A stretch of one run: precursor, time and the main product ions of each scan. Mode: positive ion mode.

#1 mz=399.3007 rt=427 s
- 90.056 | 56
- 107.067 | 189
- 107.090 | 53
- 127.148 | 65
- 133.094 | 46
- 143.072 | 53
- 159.129 | 46
- 201.174 | 48
- 203.229 | 49
- 248.211 | 48
- 257.245 | 63
- 258.096 | 48
- 259.141 | 46
- 267.148 | 56
- 269.240 | 56
- 281.218 | 42
- 287.227 | 57
- 297.263 | 65
- 300.148 | 42
- 317.297 | 63
- 318.312 | 72
- 335.145 | 47
- 344.272 | 48
- 379.211 | 43
- 380.305 | 44
- 397.273 | 42
- 397.355 | 91
- 399.295 | 999

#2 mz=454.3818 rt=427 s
- 83.093 | 76
- 95.087 | 98
- 109.061 | 64
- 110.102 | 60
- 139.115 | 86
- 160.045 | 63
- 167.082 | 64
- 188.152 | 63
- 219.177 | 86
- 227.103 | 71
- 235.127 | 70
- 240.063 | 61
- 266.278 | 60
- 271.199 | 74
- 293.291 | 72
- 314.252 | 59
- 329.252 | 59
- 339.247 | 79
- 352.352 | 122
- 353.405 | 60
- 355.200 | 65
- 417.399 | 67
- 439.337 | 66
- 446.299 | 79
- 452.259 | 74
- 452.295 | 70
- 452.367 | 63
- 454.378 | 999

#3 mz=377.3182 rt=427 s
- 95.053 | 776
- 127.083 | 155
- 157.102 | 475
- 180.170 | 620
- 195.114 | 999
- 195.144 | 892
- 261.170 | 960
- 295.080 | 243
- 313.142 | 359
- 335.258 | 145
- 343.304 | 281
- 359.215 | 494
- 360.269 | 359
- 375.255 | 465

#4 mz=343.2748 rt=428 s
- 83.085 | 66
- 85.023 | 95
- 95.083 | 96
- 97.067 | 74
- 97.104 | 113
- 105.029 | 85
- 121.103 | 151
- 129.123 | 86
- 135.118 | 139
- 141.087 | 89
- 155.184 | 71
- 163.075 | 79
- 163.150 | 86
- 169.164 | 92
- 172.138 | 79
- 178.170 | 67
- 191.142 | 79
- 233.227 | 386
- 240.233 | 85
- 251.234 | 999
- 252.240 | 170
- 253.247 | 160
- 257.202 | 69
- 269.244 | 94
- 278.211 | 96
- 307.252 | 87
- 325.270 | 143
- 327.126 | 71

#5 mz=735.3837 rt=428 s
- 117.089 | 265
- 183.111 | 214
- 189.128 | 256
- 192.119 | 274
- 223.135 | 226
- 227.193 | 265
- 245.129 | 247
- 259.127 | 214
- 313.301 | 259
- 329.301 | 277
- 338.078 | 226
- 339.288 | 232
- 340.271 | 382
- 351.158 | 220
- 403.271 | 316
- 409.285 | 238
- 411.315 | 232
- 435.224 | 229
- 441.212 | 298
- 500.267 | 232
- 615.437 | 572
- 616.436 | 295
- 633.447 | 328
- 655.506 | 590
- 719.485 | 232
- 732.456 | 382
- 733.466 | 999
- 733.545 | 283

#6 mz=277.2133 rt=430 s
- 91.056 | 74
- 121.090 | 135
- 148.129 | 121
- 149.109 | 125
- 165.158 | 91
- 175.087 | 109
- 175.134 | 121
- 199.129 | 67
- 205.085 | 155
- 221.143 | 118
- 233.160 | 46
- 236.115 | 98
- 259.181 | 70
- 277.210 | 999

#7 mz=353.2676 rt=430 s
- 97.069 | 999
- 113.072 | 240
- 135.077 | 223
- 139.105 | 206
- 159.118 | 266
- 185.024 | 163
- 196.138 | 219
- 221.104 | 206
- 235.058 | 266
- 245.201 | 150
- 245.225 | 296
- 263.204 | 373
- 263.238 | 189
- 265.248 | 163
- 275.288 | 232
- 277.261 | 137
- 294.228 | 141
- 295.272 | 163
- 303.217 | 240
- 311.295 | 154
- 322.275 | 163
- 329.155 | 326
- 330.303 | 141
- 331.302 | 171
- 337.275 | 159
- 351.217 | 279
- 351.267 | 180
- 351.286 | 253

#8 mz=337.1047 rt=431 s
- 86.104 | 127
- 97.057 | 110
- 98.111 | 110
- 111.072 | 173
- 111.101 | 129
- 143.071 | 108
- 150.085 | 136
- 163.129 | 132
- 165.143 | 110
- 167.105 | 108
- 173.144 | 130
- 175.132 | 114
- 175.152 | 132
- 191.094 | 116
- 191.176 | 106
- 193.145 | 151
- 205.134 | 114
- 233.166 | 163
- 251.101 | 105
- 275.199 | 125
- 283.198 | 123
- 291.164 | 398
- 291.205 | 106
- 293.232 | 121
- 318.242 | 105
- 335.158 | 145
- 335.245 | 746
- 335.276 | 999

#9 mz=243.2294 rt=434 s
- 83.052 | 44
- 83.082 | 57
- 85.102 | 40
- 86.062 | 40
- 89.060 | 22
- 95.082 | 23
- 97.056 | 28
- 97.104 | 53
- 101.063 | 35
- 103.080 | 38
- 109.103 | 24
- 111.109 | 27
- 122.063 | 23
- 123.115 | 32
- 125.098 | 51
- 131.112 | 29
- 153.125 | 23
- 165.167 | 23
- 173.076 | 33
- 173.163 | 46
- 181.045 | 26
- 185.109 | 32
- 203.929 | 39
- 223.190 | 32
- 223.213 | 39
- 225.218 | 57
- 227.885 | 25
- 243.229 | 999

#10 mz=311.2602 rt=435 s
- 95.082 | 122
- 97.104 | 43
- 107.082 | 77
- 109.096 | 85
- 113.092 | 192
- 123.116 | 79
- 133.093 | 49
- 135.111 | 92
- 149.129 | 75
- 153.123 | 105
- 167.135 | 53
- 169.115 | 80
- 175.141 | 45
- 234.234 | 45
- 243.208 | 104
- 245.222 | 40
- 261.206 | 54
- 261.225 | 74
- 264.237 | 45
- 265.211 | 174
- 277.210 | 148
- 278.215 | 51
- 279.228 | 999
- 280.230 | 387
- 309.229 | 42
- 309.266 | 45

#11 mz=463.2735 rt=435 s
- 383.213 | 83
- 383.313 | 999
- 384.318 | 268
- 385.319 | 65
- 463.274 | 166

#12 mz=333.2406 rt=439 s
- 93.068 | 138
- 135.106 | 348
- 159.109 | 355
- 160.125 | 528
- 161.118 | 413
- 161.138 | 427
- 163.145 | 246
- 171.112 | 369
- 173.135 | 376
- 175.141 | 854
- 177.139 | 593
- 180.136 | 442
- 197.182 | 348
- 213.040 | 326
- 213.148 | 203
- 217.204 | 463
- 221.138 | 290
- 269.206 | 224
- 269.247 | 275
- 271.293 | 615
- 291.257 | 355
- 292.239 | 623
- 313.282 | 362
- 315.266 | 695
- 316.262 | 348
- 331.188 | 731
- 331.227 | 999

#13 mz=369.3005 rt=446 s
- 80.079 | 98
- 85.038 | 107
- 109.105 | 101
- 123.075 | 98
- 125.095 | 148
- 137.137 | 94
- 172.103 | 142
- 183.202 | 94
- 191.174 | 125
- 213.131 | 129
- 225.219 | 78
- 233.225 | 86
- 245.235 | 170
- 259.226 | 84
- 265.193 | 59
- 267.153 | 103
- 286.224 | 94
- 294.281 | 82
- 299.285 | 60
- 307.255 | 103
- 307.299 | 105
- 327.251 | 98
- 332.201 | 94
- 337.281 | 156
- 350.267 | 176
- 367.158 | 111
- 367.206 | 117
- 367.271 | 999

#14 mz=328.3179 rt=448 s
- 107.092 | 72
- 109.063 | 71
- 123.082 | 58
- 139.153 | 49
- 161.128 | 52
- 163.139 | 103
- 165.136 | 70
- 169.120 | 67
- 177.131 | 53
- 179.180 | 52
- 203.190 | 57
- 237.211 | 102
- 237.257 | 58
- 238.230 | 64
- 245.238 | 51
- 263.276 | 52
- 267.267 | 63
- 271.251 | 97
- 282.246 | 75
- 287.134 | 55
- 299.276 | 69
- 309.227 | 61
- 310.305 | 100
- 311.314 | 85
- 313.285 | 55
- 326.221 | 55
- 326.260 | 163
- 328.316 | 999

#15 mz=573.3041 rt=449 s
- 97.109 | 254
- 109.071 | 519
- 119.087 | 237
- 133.079 | 428
- 139.114 | 244
- 177.095 | 404
- 181.080 | 261
- 181.109 | 244
- 193.171 | 278
- 211.144 | 452
- 234.121 | 254
- 237.188 | 303
- 273.113 | 296
- 283.161 | 675
- 309.053 | 303
- 359.151 | 268
- 377.205 | 282
- 381.286 | 282
- 453.298 | 358
- 453.340 | 355
- 453.373 | 296
- 454.341 | 421
- 469.424 | 383
- 493.281 | 285
- 493.411 | 999
- 494.412 | 320
- 571.362 | 540
- 571.390 | 540

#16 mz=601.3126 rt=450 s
- 179.070 | 60
- 215.042 | 15
- 233.094 | 11
- 259.035 | 137
- 260.043 | 10
- 269.060 | 14
- 305.179 | 13
- 315.100 | 190
- 316.104 | 34
- 343.132 | 11
- 370.116 | 13
- 399.196 | 11
- 415.142 | 12
- 426.178 | 15
- 443.195 | 28
- 453.172 | 13
- 471.180 | 50
- 472.190 | 17
- 489.188 | 15
- 499.258 | 65
- 501.263 | 28
- 527.243 | 94
- 528.248 | 17
- 529.255 | 14
- 545.256 | 86
- 546.264 | 23
- 599.432 | 41
- 601.317 | 999

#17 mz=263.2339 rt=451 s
- 105.067 | 81
- 109.086 | 123
- 109.093 | 134
- 131.085 | 93
- 136.114 | 83
- 149.130 | 110
- 152.095 | 87
- 162.140 | 100
- 179.177 | 51
- 195.166 | 28
- 227.126 | 113
- 245.104 | 136
- 245.225 | 206
- 245.257 | 85
- 246.218 | 30
- 263.235 | 999

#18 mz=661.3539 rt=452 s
- 89.056 | 272
- 161.125 | 143
- 177.119 | 144
- 201.100 | 146
- 239.067 | 132
- 283.117 | 147
- 335.220 | 186
- 337.092 | 337
- 337.119 | 288
- 337.244 | 132
- 338.082 | 191
- 347.246 | 482
- 347.272 | 278
- 449.292 | 136
- 497.300 | 142
- 541.388 | 999
- 541.496 | 384
- 542.372 | 239
- 542.425 | 292
- 542.468 | 180
- 581.346 | 166
- 581.430 | 378
- 581.459 | 323
- 581.495 | 217
- 581.529 | 214
- 582.483 | 308
- 659.407 | 290
- 659.451 | 347

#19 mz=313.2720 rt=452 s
- 84.051 | 226
- 95.078 | 235
- 97.062 | 201
- 111.081 | 380
- 125.120 | 266
- 135.114 | 238
- 137.088 | 285
- 149.049 | 340
- 149.063 | 380
- 149.120 | 350
- 169.076 | 278
- 211.177 | 216
- 219.208 | 232
- 219.222 | 201
- 233.211 | 269
- 237.208 | 269
- 247.233 | 204
- 251.221 | 519
- 251.274 | 201
- 252.221 | 278
- 252.270 | 535
- 263.214 | 213
- 267.219 | 250
- 271.222 | 235
- 285.233 | 368
- 297.280 | 232
- 299.260 | 999
- 313.269 | 569

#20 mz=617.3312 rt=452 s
- 89.060 | 163
- 133.084 | 310
- 147.110 | 139
- 193.152 | 123
- 221.074 | 171
- 239.094 | 383
- 251.167 | 173
- 259.055 | 143
- 293.202 | 149
- 317.175 | 388
- 318.168 | 134
- 319.196 | 226
- 327.208 | 176
- 386.320 | 119
- 413.972 | 121
- 440.389 | 123
- 497.369 | 705
- 498.364 | 187
- 498.406 | 187
- 537.383 | 307
- 537.424 | 618
- 537.476 | 149
- 538.410 | 194
- 577.444 | 164
- 614.371 | 151
- 615.356 | 435
- 615.429 | 999
- 615.515 | 148

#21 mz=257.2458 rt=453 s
- 85.097 | 536
- 89.056 | 999
- 95.079 | 557
- 99.075 | 568
- 101.096 | 610
- 151.143 | 726
- 167.132 | 600
- 171.128 | 642
- 189.156 | 400
- 225.176 | 547
- 230.177 | 515
- 239.240 | 578
- 255.222 | 200

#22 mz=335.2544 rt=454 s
- 91.053 | 55
- 104.072 | 36
- 113.099 | 64
- 123.115 | 39
- 140.077 | 49
- 150.971 | 73
- 157.069 | 70
- 165.138 | 49
- 218.200 | 68
- 231.176 | 43
- 253.222 | 55
- 255.154 | 33
- 279.071 | 17
- 279.181 | 33
- 280.197 | 92
- 315.270 | 12
- 333.090 | 28
- 333.233 | 155
- 335.253 | 999

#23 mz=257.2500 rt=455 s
- 95.081 | 734
- 101.059 | 459
- 117.098 | 551
- 135.109 | 540
- 155.100 | 999
- 181.158 | 449
- 215.205 | 500
- 221.257 | 316
- 238.118 | 235

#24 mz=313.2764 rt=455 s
- 95.082 | 276
- 96.091 | 344
- 97.063 | 592
- 111.107 | 547
- 116.123 | 312
- 126.089 | 316
- 139.133 | 294
- 149.053 | 488
- 159.120 | 312
- 165.130 | 262
- 167.186 | 280
- 183.178 | 380
- 219.213 | 321
- 231.151 | 294
- 231.201 | 262
- 233.219 | 999
- 234.110 | 362
- 247.285 | 249
- 251.219 | 511
- 251.245 | 380
- 252.242 | 330
- 258.183 | 298
- 263.241 | 253
- 267.241 | 271
- 285.231 | 560
- 297.276 | 362
- 297.297 | 249
- 299.240 | 475

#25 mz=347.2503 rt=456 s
- 109.097 | 596
- 119.078 | 541
- 159.103 | 860
- 202.110 | 638
- 205.093 | 527
- 209.827 | 444
- 229.191 | 277
- 234.122 | 666
- 239.221 | 555
- 303.224 | 874
- 318.263 | 708
- 345.236 | 624
- 345.297 | 638
- 345.368 | 999

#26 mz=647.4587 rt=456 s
- 99.086 | 455
- 141.102 | 443
- 153.135 | 443
- 171.146 | 497
- 177.083 | 413
- 209.074 | 491
- 228.193 | 449
- 232.096 | 508
- 261.118 | 419
- 266.165 | 419
- 289.154 | 485
- 300.159 | 491
- 310.301 | 526
- 335.216 | 538
- 337.086 | 461
- 337.157 | 425
- 349.132 | 413
- 373.092 | 550
- 375.207 | 545
- 395.260 | 431
- 413.280 | 419
- 523.292 | 425
- 644.467 | 407
- 644.612 | 521
- 645.363 | 951
- 645.409 | 999
- 645.466 | 616
- 645.553 | 622

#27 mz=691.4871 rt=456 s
- 115.057 | 380
- 137.142 | 388
- 173.128 | 322
- 180.105 | 301
- 201.133 | 322
- 204.147 | 359
- 205.206 | 281
- 227.160 | 413
- 247.229 | 318
- 254.153 | 285
- 347.190 | 322
- 347.225 | 578
- 348.269 | 326
- 351.282 | 281
- 365.135 | 677
- 365.196 | 437
- 366.118 | 392
- 369.331 | 276
- 453.335 | 289
- 475.266 | 289
- 526.878 | 310
- 547.290 | 281
- 614.395 | 281
- 653.411 | 347
- 689.348 | 586
- 689.433 | 763
- 689.502 | 999
- 689.592 | 524

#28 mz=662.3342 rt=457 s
- 113.063 | 193
- 117.088 | 202
- 133.093 | 240
- 159.110 | 219
- 181.112 | 296
- 195.063 | 251
- 227.126 | 236
- 299.308 | 334
- 335.166 | 215
- 335.252 | 206
- 337.110 | 468
- 347.252 | 544
- 349.190 | 234
- 403.303 | 219
- 405.292 | 247
- 437.298 | 238
- 437.330 | 302
- 541.389 | 999
- 542.412 | 204
- 542.449 | 242
- 543.393 | 219
- 581.468 | 961
- 581.519 | 236
- 582.468 | 376
- 582.532 | 215
- 659.466 | 653
- 660.433 | 404
- 660.490 | 196

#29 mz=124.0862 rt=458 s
- 123.083 | 68
- 123.112 | 80
- 124.087 | 999
- 124.115 | 64

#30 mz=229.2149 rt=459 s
- 90.067 | 215
- 95.088 | 188
- 97.052 | 225
- 97.109 | 211
- 103.082 | 298
- 117.073 | 154
- 127.114 | 144
- 163.154 | 315
- 175.148 | 225
- 179.185 | 218
- 181.166 | 235
- 201.189 | 999
- 201.224 | 188
- 219.210 | 278

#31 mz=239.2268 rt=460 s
- 81.074 | 109
- 82.054 | 108
- 83.079 | 259
- 85.098 | 418
- 86.109 | 105
- 95.082 | 999
- 96.063 | 95
- 97.094 | 370
- 109.080 | 264
- 109.105 | 414
- 111.098 | 103
- 113.122 | 101
- 113.141 | 123
- 121.121 | 95
- 123.099 | 249
- 123.118 | 343
- 125.130 | 147
- 137.130 | 228
- 137.149 | 187
- 138.137 | 91
- 141.143 | 91
- 151.143 | 115
- 152.118 | 92
- 160.132 | 108
- 165.150 | 173
- 221.207 | 180
- 221.232 | 146
- 239.227 | 353

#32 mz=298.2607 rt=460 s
- 95.084 | 86
- 97.098 | 50
- 239.229 | 406
- 240.233 | 141
- 257.238 | 999
- 258.230 | 145
- 275.246 | 183

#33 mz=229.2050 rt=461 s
- 97.096 | 160
- 103.067 | 168
- 110.095 | 252
- 112.078 | 187
- 117.094 | 133
- 137.088 | 114
- 163.130 | 165
- 175.135 | 108
- 192.139 | 106
- 201.163 | 999
- 201.193 | 403
- 202.170 | 363
- 219.187 | 482
- 221.797 | 62
- 229.202 | 915

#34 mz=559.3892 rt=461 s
- 89.047 | 389
- 93.068 | 456
- 133.060 | 400
- 151.126 | 435
- 159.130 | 400
- 177.121 | 691
- 221.154 | 374
- 233.096 | 722
- 253.154 | 405
- 255.131 | 415
- 261.119 | 353
- 271.261 | 374
- 289.144 | 364
- 299.020 | 446
- 309.239 | 405
- 318.144 | 394
- 321.211 | 410
- 340.214 | 389
- 472.228 | 364
- 481.285 | 446
- 519.256 | 358
- 519.435 | 441
- 557.251 | 384
- 557.295 | 471
- 557.326 | 584
- 557.356 | 630
- 557.405 | 999
- 557.459 | 415

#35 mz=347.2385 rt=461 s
- 93.073 | 73
- 127.094 | 94
- 153.122 | 117
- 181.099 | 59
- 185.172 | 76
- 207.158 | 90
- 223.120 | 52
- 255.107 | 93
- 255.217 | 52
- 269.254 | 43
- 271.264 | 44
- 283.257 | 142
- 283.292 | 65
- 291.093 | 41
- 311.195 | 81
- 311.245 | 64
- 311.269 | 94
- 312.276 | 75
- 345.262 | 61
- 347.237 | 999

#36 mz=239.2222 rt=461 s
- 85.091 | 266
- 95.082 | 999
- 97.091 | 98
- 99.107 | 276
- 109.097 | 416
- 111.114 | 63
- 114.131 | 133
- 123.111 | 209
- 135.108 | 94
- 137.130 | 115
- 141.161 | 78
- 152.145 | 139
- 157.098 | 105
- 165.156 | 100
- 191.162 | 57
- 209.194 | 94
- 221.150 | 100
- 221.241 | 124
- 230.216 | 48

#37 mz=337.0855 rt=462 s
- 85.062 | 109
- 85.097 | 44
- 95.074 | 79
- 105.031 | 75
- 125.124 | 133
- 135.119 | 115
- 137.132 | 123
- 149.126 | 99
- 151.082 | 109
- 177.162 | 83
- 193.128 | 117
- 265.176 | 117
- 266.162 | 77
- 273.167 | 174
- 279.134 | 101
- 296.163 | 56
- 296.203 | 83
- 317.191 | 93
- 321.306 | 56
- 332.657 | 50
- 335.180 | 220
- 335.252 | 999
- 335.313 | 145

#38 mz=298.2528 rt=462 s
- 97.099 | 83
- 137.130 | 50
- 148.120 | 66
- 149.114 | 77
- 151.144 | 41
- 163.067 | 53
- 165.161 | 92
- 173.127 | 74
- 176.157 | 117
- 202.126 | 58
- 239.233 | 182
- 240.231 | 153
- 256.261 | 59
- 257.239 | 999
- 258.242 | 133
- 260.058 | 44
- 261.192 | 57
- 275.183 | 53
- 275.227 | 42
- 275.249 | 52

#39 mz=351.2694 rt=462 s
- 83.081 | 181
- 108.004 | 178
- 121.062 | 222
- 133.103 | 236
- 137.050 | 178
- 151.108 | 127
- 185.122 | 168
- 191.172 | 181
- 194.151 | 140
- 195.137 | 188
- 205.193 | 161
- 211.137 | 150
- 217.127 | 144
- 219.179 | 195
- 243.208 | 188
- 251.130 | 144
- 264.271 | 226
- 269.217 | 397
- 287.231 | 356
- 288.249 | 164
- 289.232 | 209
- 305.237 | 999
- 306.261 | 150
- 333.250 | 137
- 335.269 | 133
- 349.158 | 150
- 349.256 | 397
- 349.299 | 130

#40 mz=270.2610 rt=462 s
- 83.089 | 868
- 93.062 | 828
- 99.112 | 535
- 141.153 | 384
- 229.203 | 999
- 236.020 | 424

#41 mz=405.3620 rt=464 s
- 89.059 | 308
- 127.144 | 99
- 133.081 | 353
- 140.145 | 90
- 151.097 | 143
- 169.029 | 74
- 171.141 | 96
- 177.110 | 168
- 195.123 | 999
- 196.129 | 140
- 197.106 | 64
- 201.178 | 99
- 215.135 | 95
- 225.133 | 95
- 237.039 | 104
- 247.173 | 146
- 255.253 | 72
- 255.282 | 63
- 259.204 | 82
- 277.152 | 64
- 281.191 | 95
- 300.811 | 82
- 306.205 | 82
- 346.314 | 72
- 369.307 | 56
- 403.208 | 146
- 403.244 | 56
- 403.317 | 115

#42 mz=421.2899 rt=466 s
- 108.075 | 23
- 125.096 | 21
- 141.133 | 15
- 143.106 | 17
- 149.101 | 29
- 151.092 | 25
- 165.130 | 23
- 189.151 | 18
- 195.125 | 38
- 199.095 | 15
- 235.141 | 14
- 261.140 | 23
- 263.215 | 15
- 263.248 | 15
- 268.129 | 23
- 285.190 | 21
- 298.043 | 14
- 307.149 | 21
- 361.335 | 30
- 377.348 | 15
- 378.221 | 16
- 383.353 | 19
- 405.301 | 31
- 405.349 | 33
- 405.381 | 16
- 419.260 | 21
- 419.305 | 29
- 421.288 | 999

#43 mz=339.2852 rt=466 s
- 87.079 | 51
- 95.085 | 40
- 97.060 | 37
- 97.096 | 44
- 119.088 | 35
- 123.116 | 35
- 153.127 | 47
- 168.971 | 38
- 175.145 | 49
- 179.128 | 59
- 189.163 | 46
- 191.183 | 43
- 199.158 | 34
- 228.200 | 32
- 237.090 | 35
- 241.200 | 32
- 245.224 | 45
- 263.233 | 49
- 279.229 | 131
- 291.264 | 43
- 293.228 | 34
- 293.262 | 75
- 307.266 | 186
- 321.292 | 35
- 321.333 | 51
- 322.316 | 41
- 337.097 | 283
- 339.282 | 999

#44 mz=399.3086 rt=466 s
- 85.098 | 104
- 96.083 | 137
- 97.063 | 999
- 110.104 | 99
- 111.077 | 65
- 111.118 | 173
- 113.054 | 111
- 115.072 | 349
- 123.078 | 74
- 125.057 | 635
- 127.069 | 64
- 143.069 | 682
- 144.067 | 82
- 159.135 | 85
- 227.181 | 62
- 239.228 | 481
- 240.243 | 194
- 267.262 | 146
- 268.280 | 77
- 296.299 | 78
- 309.181 | 67
- 340.293 | 67
- 381.285 | 207
- 382.285 | 67
- 382.321 | 96
- 397.175 | 99
- 397.294 | 112
- 399.314 | 572

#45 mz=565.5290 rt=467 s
- 97.096 | 68
- 109.100 | 77
- 133.096 | 52
- 135.111 | 80
- 163.145 | 55
- 167.137 | 53
- 177.147 | 73
- 191.180 | 111
- 195.168 | 58
- 199.171 | 93
- 213.177 | 82
- 227.197 | 77
- 247.240 | 145
- 248.242 | 56
- 265.250 | 999
- 266.254 | 160
- 266.288 | 77
- 283.259 | 872
- 284.265 | 221
- 529.495 | 52
- 545.466 | 47
- 547.481 | 69
- 547.520 | 51
- 548.505 | 51
- 562.359 | 51
- 563.329 | 64
- 563.388 | 155
- 563.431 | 49

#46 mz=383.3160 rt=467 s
- 91.051 | 51
- 97.063 | 112
- 107.075 | 32
- 110.110 | 52
- 120.088 | 69
- 121.101 | 44
- 143.102 | 45
- 157.124 | 37
- 163.102 | 46
- 176.991 | 61
- 205.205 | 58
- 207.205 | 51
- 223.209 | 59
- 265.242 | 44
- 277.240 | 35
- 281.243 | 30
- 321.315 | 47
- 324.174 | 46
- 338.331 | 299
- 339.338 | 41
- 341.287 | 36
- 348.354 | 59
- 359.174 | 51
- 365.189 | 55
- 365.295 | 78
- 366.318 | 47
- 381.313 | 97
- 383.311 | 999

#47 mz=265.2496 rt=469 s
- 81.075 | 78
- 93.069 | 75
- 95.074 | 59
- 95.096 | 70
- 99.101 | 61
- 111.115 | 56
- 121.099 | 98
- 123.134 | 50
- 124.142 | 34
- 125.092 | 59
- 127.072 | 56
- 149.115 | 40
- 149.155 | 53
- 151.132 | 80
- 169.151 | 57
- 181.137 | 43
- 193.147 | 89
- 203.174 | 54
- 229.114 | 35
- 246.114 | 53
- 247.210 | 93
- 247.235 | 141
- 247.289 | 38
- 259.799 | 78
- 265.247 | 999

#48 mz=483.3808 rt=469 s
- 85.041 | 18
- 85.104 | 23
- 97.095 | 21
- 109.069 | 18
- 109.091 | 27
- 113.117 | 19
- 127.091 | 22
- 161.092 | 21
- 161.130 | 20
- 163.139 | 23
- 164.130 | 21
- 179.151 | 22
- 185.066 | 19
- 195.130 | 28
- 219.175 | 24
- 227.168 | 21
- 239.239 | 19
- 243.278 | 19
- 252.160 | 21
- 285.192 | 22
- 325.223 | 18
- 326.310 | 22
- 463.276 | 19
- 466.375 | 29
- 481.282 | 30
- 481.370 | 318
- 481.468 | 26
- 483.387 | 999

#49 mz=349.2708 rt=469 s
- 151.105 | 783
- 185.120 | 756
- 193.986 | 500
- 204.138 | 945
- 205.155 | 769
- 224.206 | 500
- 225.191 | 796
- 233.101 | 473
- 249.170 | 634
- 287.209 | 675
- 293.275 | 702
- 303.175 | 446
- 305.252 | 688
- 306.177 | 270
- 331.246 | 473
- 333.223 | 999
- 347.227 | 850
- 347.294 | 594
- 347.340 | 297

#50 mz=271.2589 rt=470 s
- 85.099 | 551
- 95.084 | 999
- 97.105 | 873
- 101.062 | 488
- 109.101 | 385
- 111.064 | 527
- 121.111 | 693
- 125.094 | 810
- 135.122 | 676
- 139.104 | 385
- 141.123 | 425
- 149.130 | 385
- 154.137 | 370
- 157.137 | 543
- 163.140 | 378
- 177.137 | 433
- 177.182 | 362
- 181.198 | 393
- 187.213 | 511
- 188.188 | 370
- 199.157 | 393
- 205.184 | 464
- 209.156 | 511
- 233.231 | 582
- 233.271 | 370
- 234.233 | 488
- 251.239 | 393
- 253.224 | 527

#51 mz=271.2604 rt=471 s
- 81.083 | 266
- 89.058 | 283
- 95.081 | 999
- 95.097 | 466
- 101.067 | 283
- 102.071 | 377
- 103.097 | 611
- 117.094 | 355
- 135.131 | 272
- 137.131 | 233
- 153.137 | 83
- 163.145 | 322
- 177.160 | 255
- 187.144 | 266
- 195.171 | 327
- 233.215 | 216
- 235.198 | 250
- 237.207 | 344
- 251.231 | 250
- 251.267 | 377
- 253.159 | 266

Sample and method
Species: Homo sapiens
Instrument: maXis
Preparation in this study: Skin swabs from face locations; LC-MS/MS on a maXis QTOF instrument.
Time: day 1, 4 hours after first use
Treatment: Colgate facial cleanser
Material: facial skin swab
Data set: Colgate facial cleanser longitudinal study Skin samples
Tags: Facial cleanser, skin, temporal
